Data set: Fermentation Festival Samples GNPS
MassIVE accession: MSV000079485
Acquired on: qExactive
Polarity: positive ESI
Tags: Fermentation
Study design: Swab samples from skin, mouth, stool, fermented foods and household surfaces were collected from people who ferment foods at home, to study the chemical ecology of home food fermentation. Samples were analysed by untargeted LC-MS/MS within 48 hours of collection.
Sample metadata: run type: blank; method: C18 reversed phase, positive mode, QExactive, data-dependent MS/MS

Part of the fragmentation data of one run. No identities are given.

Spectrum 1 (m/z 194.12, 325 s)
107.0490	25
111.9681	18
135.0439	381
135.1042	14
136.1121	61
141.9699	103
142.9782	59
165.1726	11
170.9726	175
188.9241	14
194.1173	999

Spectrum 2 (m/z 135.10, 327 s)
105.0700	71
107.0491	195
107.0856	999
109.0650	52

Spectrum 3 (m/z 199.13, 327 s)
100.0759	679
106.9923	67
111.1171	722
125.0025	131
176.0144	85
199.1302	999

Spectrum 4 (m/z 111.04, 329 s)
106.0152	259
111.0439	999

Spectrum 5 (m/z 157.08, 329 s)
111.0809	39
115.9644	523
133.9746	127
139.0747	20
139.1116	43
157.0835	999

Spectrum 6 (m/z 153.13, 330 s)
101.0108	79
107.0860	311
109.1015	304
111.0440	102
111.0806	57
111.9686	857
117.9598	161
125.0597	172
125.0960	63
129.9789	170
130.0174	73
135.0804	54
135.1167	361
135.9695	44
153.1274	999

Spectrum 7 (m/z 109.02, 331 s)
109.0650	544
109.0762	500
109.1014	999

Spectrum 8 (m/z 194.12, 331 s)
107.0493	19
118.9548	12
135.0439	370
135.1046	12
136.1117	61
141.9698	99
142.9783	29
147.9558	13
153.1283	13
156.9574	12
170.9729	199
194.1172	999

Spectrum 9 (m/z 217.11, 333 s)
101.0600	84
111.0445	582
129.0545	112
129.0698	136
155.0698	972
173.0804	999
197.9292	61
199.0956	73

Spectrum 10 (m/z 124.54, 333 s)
101.9405	686
107.0607	738
107.0858	999
119.0362	586

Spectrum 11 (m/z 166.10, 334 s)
115.9643	50
120.0812	23
124.0870	999
125.0708	117
138.0807	31
141.9772	27
142.9666	520
142.9784	178
148.1123	118
154.0947	27
156.9585	73
166.0973	507

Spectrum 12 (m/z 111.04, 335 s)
106.0151	999

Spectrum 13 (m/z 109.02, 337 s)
109.0650	543
109.0763	709
109.1014	999

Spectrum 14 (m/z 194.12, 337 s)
107.0494	25
111.9686	23
135.0439	374
136.1115	48
141.9704	103
142.9784	23
153.1268	13
170.9733	138
194.1173	999

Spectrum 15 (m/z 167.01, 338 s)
102.9705	579
105.0335	36
107.0859	107
111.0804	20
120.9810	101
121.0282	22
121.1014	75
124.0860	24
125.0899	41
125.9639	32
125.9861	363
139.0752	26
143.9670	24
143.9969	253
149.0232	999
149.0596	31
149.0963	26
149.1323	26

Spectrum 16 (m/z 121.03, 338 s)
105.0703	30
111.0444	72
115.9702	18
121.0285	999

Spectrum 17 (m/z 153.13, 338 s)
107.0860	383
107.9871	41
109.1014	382
111.0444	74
111.0805	55
111.9685	629
117.9597	80
121.0289	72
125.0596	160
125.0969	51
129.9787	172
135.1168	418
153.1273	999

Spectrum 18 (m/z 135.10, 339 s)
105.0701	57
107.0493	196
107.0858	999

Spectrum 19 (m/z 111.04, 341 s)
111.0440	456
111.0559	131
111.0808	999
111.0919	641

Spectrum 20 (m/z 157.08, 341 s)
111.1168	25
115.9644	603
133.9754	42
139.0748	28
139.1115	144
157.0835	999

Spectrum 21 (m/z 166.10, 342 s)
101.9517	21
107.0495	26
115.9640	32
124.0870	999
125.0711	74
138.0815	21
142.9667	369
142.9783	166
148.1119	101
156.9569	29
166.0971	356

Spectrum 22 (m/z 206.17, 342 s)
141.9778	59
149.0234	138
150.0267	254
191.1429	999
206.1661	43

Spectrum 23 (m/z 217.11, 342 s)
109.8446	41
111.0443	546
129.0545	75
129.0699	183
155.0702	999
173.0806	848
185.9063	43
199.0976	59

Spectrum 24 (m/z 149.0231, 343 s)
105.0338	75
111.0445	12
121.0285	162
131.0493	8
149.0232	999

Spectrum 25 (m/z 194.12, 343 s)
107.0416	9
107.0495	23
111.9687	15
135.0439	337
136.1117	61
141.9702	95
142.9780	18
170.9731	133
187.2316	10
194.1173	999

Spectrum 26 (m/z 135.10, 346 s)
105.0704	58
107.0496	213
107.0858	999

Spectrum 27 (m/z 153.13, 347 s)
107.0860	291
109.0650	38
109.1015	333
111.0443	155
111.0807	84
111.9686	777
117.9594	155
121.0281	42
125.0596	204
125.0969	45
129.9786	173
130.0163	46
135.0798	47
135.1170	457
135.9704	48
153.1275	999

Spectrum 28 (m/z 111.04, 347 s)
102.9564	999

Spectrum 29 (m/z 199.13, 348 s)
100.0760	496
111.1172	824
199.1302	999

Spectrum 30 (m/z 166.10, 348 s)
115.9641	42
120.0807	27
124.0869	999
125.0707	106
142.9667	340
142.9780	118
156.9575	27
166.0972	523

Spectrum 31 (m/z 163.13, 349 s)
105.0338	103
116.9664	270
139.9820	999
145.0647	35

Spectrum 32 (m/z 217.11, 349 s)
101.0602	71
111.0443	440
114.1036	49
119.0174	49
129.0543	103
129.0698	187
147.0802	48
155.0702	999
173.0806	865
191.9977	54
211.7741	59

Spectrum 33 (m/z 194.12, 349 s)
107.0497	18
111.9684	16
135.0441	413
136.1121	50
141.9700	75
142.9782	23
148.8993	11
153.1268	18
170.9729	130
194.1173	999

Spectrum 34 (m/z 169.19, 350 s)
103.9427	44
107.0858	999
109.0647	53
109.1015	202
123.0811	66
123.1168	347
133.1010	70
141.0544	59
151.1114	484

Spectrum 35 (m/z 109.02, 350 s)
109.0650	536
109.0764	793
109.1014	999

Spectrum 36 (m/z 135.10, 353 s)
107.0495	236
107.0857	999

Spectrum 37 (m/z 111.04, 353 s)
111.0442	473
111.0552	98
111.0806	999
111.0919	584

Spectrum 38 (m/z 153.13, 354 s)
101.0123	52
107.0856	400
109.1014	452
111.0441	122
111.0805	238
111.9685	610
117.9602	74
121.0289	67
125.0596	214
129.9787	220
130.0168	98
135.0806	75
135.1164	390
153.1273	999

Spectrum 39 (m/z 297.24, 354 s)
103.8790	38
135.0809	51
136.9189	51
232.9279	198
283.0298	82
297.2396	999

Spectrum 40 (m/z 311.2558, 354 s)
175.8599	50
193.0705	52
209.1168	293
237.1128	246
311.2548	999
